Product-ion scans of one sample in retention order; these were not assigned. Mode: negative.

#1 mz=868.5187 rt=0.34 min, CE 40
mass/charge:
59.0139, 78.9591, 152.9959, 201.0715, 202.0788, 203.0869, 229.1963, 283.2424, 284.2468, 285.2577, 286.2604, 327.2332, 328.2368, 328.2871, 329.2479, 330.2520, 331.2632, 868.5236
Abundance:
25, 19, 25, 33, 98, 96, 4, 29, 23, 16, 10, 97, 85, 4, 100, 73, 4, 26

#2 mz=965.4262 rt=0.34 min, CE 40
mass/charge:
78.9591, 99.9258, 100.9337, 116.9288, 152.9959, 163.8973, 164.9052, 178.8845, 179.8921, 180.9000, 181.9080, 196.8948, 202.0788, 203.0868, 236.9261, 294.9685, 547.1561, 621.1937
Abundance:
100, 15, 14, 10, 48, 23, 26, 12, 26, 22, 13, 21, 26, 24, 13, 11, 14, 15

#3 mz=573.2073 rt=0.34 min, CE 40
mass/charge:
78.9591, 99.9259, 100.9337, 180.9006, 201.0715, 202.0788, 203.0868, 205.1601, 283.1109, 287.0736, 305.0854, 335.0158, 368.0490, 455.2375, 457.2525, 471.2684, 473.2804, 573.2083
Abundance:
12, 8, 7, 1, 7, 22, 20, 4, 2, 3, 15, 2, 21, 2, 4, 9, 2, 100

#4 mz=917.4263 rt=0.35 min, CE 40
mass/charge:
78.9590, 99.9258, 100.9337, 116.9287, 150.9802, 152.9958, 163.8972, 164.9051, 179.8922, 180.9002, 181.9077, 196.8949, 201.0715, 202.0788, 203.0868, 235.9180, 236.9263, 279.2328
Abundance:
100, 17, 15, 13, 10, 56, 11, 23, 25, 25, 21, 40, 15, 51, 48, 12, 13, 13

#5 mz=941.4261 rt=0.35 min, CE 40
mass/charge:
78.9591, 99.9257, 100.9336, 116.9285, 152.9959, 163.8975, 164.9051, 179.8923, 180.9002, 181.9083, 196.8949, 201.0715, 202.0788, 203.0867, 235.9189, 236.9258, 523.1542, 597.1909
Abundance:
100, 20, 14, 12, 51, 19, 28, 25, 23, 16, 24, 33, 85, 80, 12, 11, 11, 11

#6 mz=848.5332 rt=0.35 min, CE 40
mass/charge:
78.9593, 201.0719, 202.0788, 203.0866, 205.1596, 457.2509, 473.2825
Abundance:
4, 10, 35, 32, 13, 9, 100

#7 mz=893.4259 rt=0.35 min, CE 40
mass/charge:
59.0139, 78.9592, 152.9961, 179.8927, 180.8997, 181.9085, 196.8954, 201.0714, 202.0788, 203.0868, 279.2341, 283.2653, 303.2322, 327.2332, 473.2834, 819.5781, 875.4135, 893.4233
Abundance:
7, 23, 11, 5, 3, 5, 5, 27, 100, 92, 5, 6, 6, 5, 26, 6, 4, 7

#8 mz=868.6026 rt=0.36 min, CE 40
mass/charge:
59.0139, 78.9590, 152.9959, 201.0716, 202.0788, 203.0869, 281.2486, 283.2697, 284.2464, 285.2592, 303.2334, 305.2477, 327.2332, 328.2368, 329.2481, 330.2519, 331.2647, 794.5689
Abundance:
57, 33, 21, 26, 100, 90, 28, 47, 18, 13, 78, 37, 66, 57, 77, 57, 19, 51

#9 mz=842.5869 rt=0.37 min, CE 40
mass/charge:
59.0139, 78.9591, 152.9963, 168.0430, 201.0715, 202.0788, 203.0866, 255.2333, 256.2363, 279.2331, 281.2486, 283.2421, 303.2329, 304.2362, 305.2485, 327.2332, 328.2368, 768.5515
Abundance:
55, 29, 13, 9, 18, 59, 57, 41, 11, 100, 58, 10, 69, 51, 66, 32, 29, 72

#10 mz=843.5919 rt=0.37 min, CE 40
mass/charge:
59.0139, 78.9590, 201.0715, 202.0788, 203.0867, 255.2335, 279.2331, 280.2363, 281.2492, 282.2530, 283.2434, 303.2328, 304.2371, 305.2486, 306.2528, 327.2330, 329.2483, 769.5560
Abundance:
37, 16, 17, 61, 59, 15, 46, 25, 23, 12, 12, 44, 15, 100, 14, 43, 32, 35

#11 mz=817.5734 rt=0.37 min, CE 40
mass/charge:
59.0139, 78.9592, 152.9961, 168.0436, 201.0716, 202.0788, 203.0871, 253.2180, 255.2338, 256.2362, 259.2448, 279.2334, 280.2364, 281.2491, 283.2440, 303.2334, 327.2333, 743.5419
Abundance:
14, 9, 6, 2, 11, 35, 34, 3, 15, 7, 2, 100, 20, 4, 7, 35, 33, 20

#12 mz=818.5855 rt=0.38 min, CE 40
mass/charge:
59.0139, 78.9590, 152.9961, 201.0712, 202.0788, 203.0869, 255.2333, 256.2377, 279.2334, 280.2362, 281.2487, 283.2453, 284.2469, 303.2332, 304.2368, 327.2341, 328.2368, 744.5532
Abundance:
35, 17, 12, 20, 62, 56, 65, 8, 87, 56, 100, 7, 7, 28, 22, 22, 24, 62

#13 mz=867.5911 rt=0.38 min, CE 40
mass/charge:
59.0139, 78.9592, 152.9964, 201.0719, 202.0788, 203.0867, 281.2488, 282.2527, 283.2434, 284.2486, 285.2592, 303.2336, 304.2366, 305.2489, 327.2329, 328.2365, 329.2480, 793.5537
Abundance:
38, 15, 19, 27, 100, 91, 17, 9, 22, 14, 10, 27, 19, 7, 75, 32, 81, 20

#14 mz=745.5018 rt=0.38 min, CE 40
mass/charge:
78.9590, 96.9695, 152.9957, 171.0067, 201.0710, 202.0788, 203.0866, 253.2175, 255.2330, 256.2369, 279.2329, 281.2486, 282.2523, 303.2339, 327.2321, 745.5013
Abundance:
21, 2, 19, 4, 12, 40, 33, 21, 44, 4, 100, 49, 8, 5, 2, 67

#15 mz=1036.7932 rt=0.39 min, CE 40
mass/charge:
78.9592, 168.0429, 201.0715, 202.0788, 203.0871, 224.0708, 253.2177, 255.2332, 277.2178, 279.2332, 281.2485, 303.2332, 305.2495, 480.3112, 716.5309, 740.5229, 742.5406, 766.5389
Abundance:
8, 4, 8, 29, 28, 3, 17, 83, 4, 100, 23, 24, 10, 3, 3, 9, 23, 18

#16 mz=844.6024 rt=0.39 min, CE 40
mass/charge:
59.0139, 78.9591, 201.0715, 202.0788, 203.0870, 255.2327, 279.2329, 280.2371, 281.2486, 283.2658, 303.2337, 304.2360, 305.2487, 306.2518, 327.2329, 328.2353, 329.2474, 770.5673
Abundance:
42, 25, 14, 58, 45, 11, 81, 16, 100, 26, 20, 11, 39, 28, 14, 12, 14, 66

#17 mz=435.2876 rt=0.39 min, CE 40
mass/charge:
78.9590, 79.9574, 80.9654, 104.9746, 106.9806, 110.9853, 124.0076, 137.0012, 167.0115, 201.0717, 202.0788, 203.0864, 255.2334, 265.2550, 267.2692, 403.2633, 435.2922
Abundance:
77, 11, 2, 2, 2, 64, 5, 2, 30, 5, 15, 13, 3, 3, 22, 4, 100

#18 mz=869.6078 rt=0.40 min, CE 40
mass/charge:
59.0138, 61.9884, 78.9591, 201.0717, 202.0788, 203.0864, 279.2337, 281.2491, 283.2681, 284.2680, 303.2332, 304.2362, 305.2482, 306.2511, 327.2330, 329.2486, 331.2640, 795.5735
Abundance:
57, 10, 26, 27, 100, 92, 9, 21, 28, 20, 49, 32, 35, 20, 25, 30, 53, 51

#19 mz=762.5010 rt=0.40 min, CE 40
mass/charge:
59.0139, 78.9591, 140.0120, 196.0379, 201.0715, 202.0788, 203.0869, 227.2018, 253.2171, 255.2332, 279.2318, 281.2498, 283.2432, 301.2173, 303.2331, 327.2331, 452.2811, 688.4940
Abundance:
37, 48, 17, 7, 32, 100, 92, 58, 58, 94, 21, 10, 27, 9, 42, 78, 10, 37

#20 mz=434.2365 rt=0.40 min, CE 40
mass/charge:
59.0138, 78.9591, 79.9574, 80.9653, 100.0400, 106.9809, 110.9854, 124.0074, 167.0113, 168.0144, 201.0709, 202.0788, 203.0869, 258.0780, 266.2556, 284.9721, 285.9711, 434.2321
Abundance:
1, 13, 55, 11, 1, 12, 8, 24, 4, 2, 8, 24, 22, 1, 1, 2, 2, 100

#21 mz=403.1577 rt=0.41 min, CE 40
mass/charge:
59.0138, 83.9308, 84.9389, 99.9258, 100.9336, 115.9210, 116.9286, 127.9573, 128.9650, 201.0720, 202.0788, 203.0867, 245.1916, 253.0175, 305.2491, 367.1371, 385.1494, 403.1574
Abundance:
12, 12, 9, 100, 57, 5, 77, 8, 3, 26, 71, 62, 3, 5, 22, 5, 13, 42

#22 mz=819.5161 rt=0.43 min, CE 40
mass/charge:
59.0139, 61.9884, 78.9590, 116.9289, 201.0714, 202.0788, 203.0870, 255.2332, 256.2369, 279.2329, 280.2368, 281.2487, 282.2526, 303.2328, 327.2338, 329.2480, 745.5580, 819.5082
Abundance:
22, 21, 14, 18, 20, 73, 65, 52, 27, 28, 9, 100, 43, 4, 11, 6, 50, 14

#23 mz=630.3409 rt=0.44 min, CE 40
mass/charge:
59.0138, 78.9590, 93.9614, 168.0436, 201.0720, 202.0788, 203.0869, 224.0685, 255.2349, 259.2426, 270.0747, 279.2349, 303.2332, 331.2642, 374.2455, 556.3032
Abundance:
45, 19, 4, 12, 24, 90, 93, 6, 5, 6, 8, 5, 100, 3, 10, 45

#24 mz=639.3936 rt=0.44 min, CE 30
mass/charge:
101.0247, 201.0717, 202.0788, 202.1028, 203.0868, 327.2330, 339.3278, 340.3292
Abundance:
12, 26, 100, 4, 88, 4, 4, 7

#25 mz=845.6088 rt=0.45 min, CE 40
mass/charge:
59.0139, 61.9884, 78.9592, 116.9285, 201.0714, 202.0788, 203.0868, 255.2325, 279.2332, 280.2376, 281.2483, 282.2517, 283.2634, 284.2674, 303.2350, 307.2623, 331.2659, 771.5751
Abundance:
19, 30, 11, 6, 25, 100, 97, 7, 34, 25, 54, 29, 9, 6, 7, 6, 6, 34

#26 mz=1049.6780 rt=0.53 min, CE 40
mass/charge:
59.0139, 78.9590, 152.9958, 168.0428, 202.0788, 203.0866, 224.0694, 255.2330, 480.3094, 554.3464
Abundance:
10, 11, 2, 2, 6, 5, 8, 100, 86, 5

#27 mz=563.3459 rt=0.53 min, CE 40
mass/charge:
53.0316, 78.9593, 141.9626, 152.9960, 201.0721, 202.0569, 202.0788, 202.1030, 203.0870, 224.0698, 281.2491, 281.2869, 335.2980, 338.3145, 366.3474, 433.1103, 506.3258, 506.4147
Abundance:
3, 31, 3, 7, 29, 3, 99, 4, 93, 7, 100, 6, 5, 6, 5, 3, 62, 6

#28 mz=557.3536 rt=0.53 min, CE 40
mass/charge:
59.0138, 61.9883, 78.9591, 152.9955, 201.0705, 202.0788, 203.0867, 255.2330, 256.2363, 257.2391, 258.2420, 285.2570, 327.2342, 329.2480, 332.2677, 481.3115, 482.3160, 483.3184
Abundance:
36, 100, 37, 26, 15, 50, 43, 58, 58, 34, 22, 12, 7, 76, 7, 8, 12, 63

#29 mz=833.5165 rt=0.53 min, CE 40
mass/charge:
78.9591, 96.9696, 152.9959, 201.0716, 202.0788, 203.0867, 223.0017, 241.0119, 253.2181, 255.2331, 255.2649, 279.2335, 281.2489, 283.2648, 319.9333, 391.2262, 553.2824, 833.5179
Abundance:
79, 25, 36, 26, 98, 100, 12, 54, 8, 94, 7, 81, 12, 5, 3, 9, 7, 92

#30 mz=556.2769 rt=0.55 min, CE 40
mass/charge:
59.0139, 60.0175, 78.9592, 152.9964, 168.0432, 201.0720, 202.0788, 203.0871, 224.0697, 225.0739, 255.2335, 256.2368, 257.2398, 328.2367, 480.3108, 481.3128, 482.3163, 556.2747
Abundance:
42, 5, 26, 9, 4, 12, 34, 34, 7, 4, 81, 78, 67, 5, 10, 17, 100, 4

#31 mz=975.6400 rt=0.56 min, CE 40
mass/charge:
78.9592, 140.0119, 152.9962, 196.0383, 201.0716, 202.0788, 203.0871, 214.0485, 255.2334, 281.2489, 282.2527, 283.2647, 452.2791, 478.2959, 479.2970, 480.3098
Abundance:
15, 6, 2, 12, 3, 9, 7, 2, 23, 8, 6, 100, 12, 4, 5, 85

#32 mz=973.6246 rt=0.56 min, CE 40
mass/charge:
78.9591, 140.0117, 196.0380, 201.0719, 202.0788, 203.0869, 214.0480, 253.2179, 255.2330, 281.2487, 283.2646, 452.2783, 478.2938, 480.3091
Abundance:
15, 7, 11, 4, 13, 14, 3, 2, 11, 100, 5, 9, 86, 4

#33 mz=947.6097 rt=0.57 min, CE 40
mass/charge:
78.9591, 140.0121, 196.0383, 201.0718, 202.0788, 203.0870, 255.2333, 283.2654, 452.2787, 480.3085
Abundance:
13, 6, 10, 7, 23, 20, 100, 5, 77, 2

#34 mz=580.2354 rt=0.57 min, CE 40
mass/charge:
59.0139, 78.9590, 152.9960, 168.0428, 201.0712, 202.0788, 203.0865, 224.0693, 242.0799, 281.2486, 506.3246, 580.2352
Abundance:
21, 19, 8, 3, 7, 22, 20, 8, 2, 100, 63, 4

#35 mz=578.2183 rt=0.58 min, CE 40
mass/charge:
56.0353, 59.0139, 78.9591, 100.9335, 152.9958, 164.9048, 168.0436, 201.0714, 202.0788, 203.0867, 224.0698, 242.0798, 279.2331, 281.2489, 491.3139, 504.3096, 542.1995, 578.2202
Abundance:
2, 21, 24, 2, 18, 4, 2, 7, 17, 17, 7, 2, 100, 3, 2, 57, 2, 9

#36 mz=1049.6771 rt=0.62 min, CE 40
mass/charge:
59.0139, 78.9591, 152.9957, 168.0427, 201.0717, 202.0788, 203.0867, 224.0697, 255.2331, 480.3094, 554.3481
Abundance:
12, 11, 3, 2, 8, 30, 26, 9, 100, 81, 6

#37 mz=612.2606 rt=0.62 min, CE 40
mass/charge:
99.9260, 116.9286, 201.0713, 202.0788, 203.0866
Abundance:
3, 100, 10, 29, 28

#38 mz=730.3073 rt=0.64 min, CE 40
mass/charge:
59.0138, 78.9592, 116.9291, 117.9287, 131.9725, 175.9624, 190.9857, 201.0715, 202.0544, 202.0788, 203.0871, 224.0698, 234.9758, 235.0044, 255.2331, 580.1656, 596.2493, 680.0679
Abundance:
73, 8, 8, 4, 5, 7, 4, 34, 3, 100, 93, 8, 51, 5, 4, 3, 14, 3

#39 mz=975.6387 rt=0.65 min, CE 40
mass/charge:
78.9590, 137.9917, 140.0122, 152.9953, 196.0388, 201.0715, 202.0788, 203.0868, 214.0480, 255.2332, 281.2494, 282.2542, 283.2645, 385.8049, 452.2788, 478.2924, 479.2991, 480.3094
Abundance:
16, 2, 7, 3, 16, 29, 73, 64, 3, 33, 6, 3, 100, 2, 19, 4, 5, 82

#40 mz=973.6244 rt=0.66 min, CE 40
mass/charge:
54.0525, 78.9592, 140.0122, 152.9962, 196.0374, 201.0712, 202.0788, 202.1034, 203.0507, 203.0870, 253.2180, 255.2336, 281.2487, 283.2632, 452.2792, 478.2943, 480.3132, 712.0220
Abundance:
2, 14, 6, 2, 11, 18, 79, 3, 3, 70, 3, 16, 100, 4, 8, 75, 3, 3

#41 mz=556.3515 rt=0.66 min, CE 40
mass/charge:
59.0137, 61.9883, 78.9590, 152.9955, 201.0713, 202.0788, 203.0867, 255.2328, 256.2364, 257.2394, 258.2425, 329.2484, 480.3082, 481.3145, 482.3179, 483.3193
Abundance:
9, 100, 11, 3, 15, 50, 47, 18, 16, 9, 7, 7, 2, 3, 4, 20

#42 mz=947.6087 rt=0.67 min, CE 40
mass/charge:
78.9591, 152.9964, 158.0433, 196.0378, 201.0720, 202.0539, 202.0788, 202.1031, 203.0872, 255.1990, 255.2334, 283.2640, 415.9556, 442.3899, 452.2789, 480.3085, 524.4233, 714.1243
Abundance:
11, 3, 2, 11, 26, 4, 88, 3, 81, 5, 100, 2, 2, 2, 71, 3, 2, 3

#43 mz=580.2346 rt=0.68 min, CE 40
mass/charge:
59.0139, 78.9591, 152.9958, 168.0430, 201.0712, 202.0788, 203.0868, 224.0692, 281.2487, 506.3251, 580.2307
Abundance:
20, 15, 6, 3, 6, 19, 17, 7, 100, 61, 4

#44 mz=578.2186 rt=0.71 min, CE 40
mass/charge:
59.0138, 78.9590, 100.9340, 141.9601, 152.9958, 164.9050, 168.0434, 201.0717, 202.0788, 203.0869, 224.0695, 242.0798, 279.2330, 281.2499, 283.2646, 491.3162, 504.3094, 578.2219
Abundance:
25, 26, 3, 2, 17, 3, 3, 9, 30, 26, 7, 3, 100, 3, 2, 3, 60, 8

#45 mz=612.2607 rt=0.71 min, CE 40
mass/charge:
99.9256, 116.9284, 201.0709, 202.0788, 203.0867
Abundance:
3, 100, 7, 23, 19

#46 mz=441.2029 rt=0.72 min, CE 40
mass/charge:
73.0159, 96.9603, 101.0608, 115.9963, 174.8538, 178.7913, 201.0711, 202.0788, 203.0870, 254.1552, 294.1491, 303.1957, 333.1747, 348.1968, 384.1318, 407.7264, 441.2026
Abundance:
1, 2, 2, 1, 1, 1, 12, 48, 43, 6, 4, 2, 2, 3, 2, 1, 100

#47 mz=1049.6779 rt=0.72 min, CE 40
mass/charge:
59.0138, 78.9590, 152.9959, 201.0711, 202.0788, 203.0867, 224.0682, 255.1982, 255.2330, 480.3092, 554.3503
Abundance:
11, 11, 4, 14, 51, 42, 9, 4, 100, 92, 4

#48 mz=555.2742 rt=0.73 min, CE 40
mass/charge:
59.0139, 60.0174, 78.9591, 152.9960, 168.0438, 201.0714, 202.0788, 203.0864, 224.0694, 225.0733, 255.2331, 256.2365, 327.2342, 480.3095, 481.3132
Abundance:
35, 3, 21, 4, 3, 8, 25, 23, 10, 3, 72, 100, 2, 12, 95

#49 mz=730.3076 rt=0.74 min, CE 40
mass/charge:
53.9996, 59.0139, 78.9593, 116.9290, 117.9292, 131.9730, 175.9629, 190.9868, 201.0712, 202.0573, 202.0788, 203.0869, 224.0710, 234.9762, 255.2329, 436.2101, 596.2504, 606.7828
Abundance:
3, 68, 6, 19, 4, 6, 7, 3, 40, 4, 100, 96, 6, 58, 4, 3, 11, 3

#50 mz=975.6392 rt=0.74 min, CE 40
mass/charge:
78.9589, 140.0121, 152.9957, 196.0383, 201.0722, 202.0788, 203.0867, 226.7516, 246.7891, 255.2330, 281.2490, 282.2523, 283.2642, 372.4349, 452.2784, 479.3005, 480.3098
Abundance:
17, 8, 3, 14, 22, 88, 87, 3, 3, 36, 8, 5, 100, 3, 21, 7, 75

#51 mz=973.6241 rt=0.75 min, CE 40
mass/charge:
78.9590, 140.0118, 196.0383, 201.0722, 202.0788, 203.0868, 255.2337, 281.2491, 318.1062, 400.4252, 452.2794, 452.9190, 478.2944, 679.1317, 784.8953
Abundance:
18, 5, 12, 29, 97, 99, 10, 100, 3, 3, 10, 3, 88, 4, 4

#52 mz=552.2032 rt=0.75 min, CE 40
mass/charge:
59.0138, 78.9591, 100.9337, 152.9960, 163.8976, 164.9057, 196.8945, 201.0716, 202.0788, 203.0871, 224.0704, 253.2173, 255.2343, 327.2342, 478.2943, 516.1883, 534.1917, 552.2061
Abundance:
22, 42, 6, 27, 4, 5, 4, 15, 60, 54, 7, 100, 8, 4, 60, 5, 4, 15

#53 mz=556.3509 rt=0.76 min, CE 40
mass/charge:
59.0140, 61.9884, 78.9588, 152.9960, 201.0719, 202.0788, 203.0866, 255.2334, 256.2363, 257.2404, 258.2428, 329.2469, 480.3084, 482.3175, 483.3185
Abundance:
6, 100, 8, 4, 15, 52, 51, 12, 11, 5, 4, 2, 3, 3, 14

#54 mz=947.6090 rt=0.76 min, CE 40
mass/charge:
68.9626, 78.9591, 140.0125, 196.0387, 201.0721, 202.0788, 203.0867, 255.2332, 452.2782, 452.3511
Abundance:
3, 12, 7, 10, 24, 100, 92, 90, 58, 5

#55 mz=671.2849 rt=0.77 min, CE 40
mass/charge:
78.9591, 127.1680, 152.9959, 168.0442, 201.0717, 202.0788, 203.0869, 224.0696, 235.0947, 255.2345, 597.2489
Abundance:
40, 3, 5, 4, 28, 100, 96, 30, 3, 10, 43

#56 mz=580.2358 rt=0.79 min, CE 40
mass/charge:
59.0139, 78.9591, 152.9960, 168.0434, 201.0720, 202.0788, 203.0867, 224.0697, 281.2489, 283.2644, 506.3258, 580.2346
Abundance:
22, 25, 9, 3, 6, 23, 20, 7, 100, 2, 60, 6

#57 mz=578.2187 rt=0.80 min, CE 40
mass/charge:
59.0139, 78.9591, 100.9337, 141.9603, 152.9959, 164.9056, 201.0712, 202.0788, 203.0868, 224.0688, 279.1940, 279.2331, 281.2494, 283.2644, 491.3170, 504.3098, 542.1968, 578.2230
Abundance:
19, 39, 3, 5, 30, 3, 16, 54, 60, 7, 5, 100, 5, 5, 5, 57, 3, 12

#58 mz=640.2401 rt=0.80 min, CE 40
mass/charge:
78.9589, 116.9286, 154.9060, 164.8889, 166.9054, 201.0725, 202.0788, 203.0869, 293.7567, 493.1839, 580.2193
Abundance:
28, 100, 9, 3, 5, 27, 96, 76, 3, 4, 35

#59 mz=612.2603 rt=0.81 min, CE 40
mass/charge:
99.9262, 116.9285, 201.0713, 202.0788, 203.0869
Abundance:
3, 100, 8, 28, 26

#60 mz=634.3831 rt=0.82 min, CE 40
mass/charge:
111.0200, 201.0710, 202.0788, 203.0865
Abundance:
100, 8, 28, 28

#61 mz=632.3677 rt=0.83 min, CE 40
mass/charge:
111.0200, 201.0711, 202.0788, 203.0864, 606.7773
Abundance:
100, 18, 58, 57, 2

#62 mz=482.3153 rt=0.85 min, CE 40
mass/charge:
78.9593, 111.0205, 152.9963, 200.0297, 201.0714, 202.0788, 202.1032, 203.0869, 252.9339, 255.2331, 256.2393
Abundance:
9, 4, 18, 3, 33, 100, 4, 91, 4, 60, 3

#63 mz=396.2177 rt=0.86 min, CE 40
mass/charge:
78.9590, 201.0720, 202.0788, 203.0869, 226.1995, 351.1954, 380.1897, 396.2181
Abundance:
7, 31, 98, 100, 3, 8, 5, 80

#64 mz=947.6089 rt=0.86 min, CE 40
mass/charge:
78.9593, 151.8063, 168.0270, 189.0049, 196.0374, 201.0717, 202.0788, 203.0869, 253.2935, 255.2332, 255.2612, 452.2784, 863.2107
Abundance:
7, 3, 3, 3, 4, 33, 94, 100, 3, 35, 4, 27, 4

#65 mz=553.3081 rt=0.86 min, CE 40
mass/charge:
50.9806, 57.9756, 59.0141, 66.9635, 78.9593, 152.9962, 201.0720, 202.0788, 202.1031, 203.0870, 253.2190, 254.2205, 255.2327, 260.2539, 479.2996, 480.3067, 546.4288
Abundance:
3, 57, 5, 3, 12, 6, 30, 100, 4, 89, 7, 11, 19, 4, 8, 8, 3

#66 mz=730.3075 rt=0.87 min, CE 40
mass/charge:
59.0138, 78.9593, 116.9289, 120.0490, 172.9013, 190.9860, 201.0716, 202.0584, 202.0788, 203.0867, 224.0696, 234.9758, 422.7790, 467.9164, 596.2537
Abundance:
33, 4, 8, 3, 3, 4, 31, 3, 100, 90, 4, 30, 3, 4, 7

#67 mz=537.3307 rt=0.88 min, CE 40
mass/charge:
78.9590, 137.9887, 152.9973, 201.0712, 202.0788, 203.0870, 224.0707, 255.2328, 285.0132, 415.3351, 480.3130
Abundance:
8, 3, 4, 30, 100, 82, 4, 40, 3, 3, 26

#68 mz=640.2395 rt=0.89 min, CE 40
mass/charge:
50.9361, 78.9590, 116.9287, 138.9102, 150.9791, 154.9056, 164.8893, 166.9052, 201.0712, 202.0788, 203.0868, 226.9283, 313.9577, 345.8229, 411.0069, 493.1938, 522.0541, 580.2181
Abundance:
3, 40, 71, 5, 4, 12, 6, 6, 30, 100, 77, 5, 4, 3, 4, 6, 3, 51

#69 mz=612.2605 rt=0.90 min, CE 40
mass/charge:
99.9258, 116.9286, 201.0714, 202.0788, 203.0866
Abundance:
3, 100, 14, 47, 41

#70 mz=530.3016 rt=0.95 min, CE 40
mass/charge:
68.9013, 74.9232, 78.9590, 171.9915, 201.0718, 202.0581, 202.0788, 203.0871, 224.0704, 255.2338, 382.1171, 480.3114
Abundance:
3, 3, 6, 3, 30, 3, 100, 89, 3, 35, 3, 19

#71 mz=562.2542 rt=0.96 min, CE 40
mass/charge:
78.9588, 152.9961, 196.0392, 201.0714, 202.0788, 202.1034, 203.0870, 283.2632, 361.4216, 480.3084, 562.2547
Abundance:
21, 29, 3, 34, 100, 5, 83, 9, 3, 4, 14

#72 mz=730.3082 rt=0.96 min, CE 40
mass/charge:
59.0138, 93.0200, 116.9288, 175.1781, 184.8290, 201.0711, 202.0788, 203.0866, 219.0811, 224.0690, 234.9755, 308.8434, 318.9510, 349.4001, 596.2485
Abundance:
27, 3, 11, 3, 3, 25, 100, 87, 3, 3, 21, 3, 3, 3, 4

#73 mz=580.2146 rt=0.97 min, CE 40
mass/charge:
59.0138, 78.9590, 152.9956, 154.9047, 164.8890, 201.0712, 202.0788, 202.1031, 203.0866, 224.0700, 279.2283, 281.2486, 459.5403, 493.1866, 493.3262, 506.2291, 506.3245, 580.2187
Abundance:
18, 29, 12, 4, 2, 18, 64, 3, 64, 10, 2, 100, 2, 3, 4, 2, 58, 9

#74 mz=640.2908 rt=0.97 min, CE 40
mass/charge:
78.9591, 116.9286, 138.9104, 150.9801, 154.9057, 164.8893, 166.9064, 201.0713, 202.0788, 203.0866, 205.9267, 226.9267, 244.9351, 257.9327, 283.2643, 313.9568, 493.1864, 580.2181
Abundance:
46, 50, 5, 4, 11, 11, 4, 33, 95, 100, 5, 4, 3, 4, 4, 6, 7, 60

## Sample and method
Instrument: Thermo Orbitrap Exploris 120
Run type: pooled QC
Sample: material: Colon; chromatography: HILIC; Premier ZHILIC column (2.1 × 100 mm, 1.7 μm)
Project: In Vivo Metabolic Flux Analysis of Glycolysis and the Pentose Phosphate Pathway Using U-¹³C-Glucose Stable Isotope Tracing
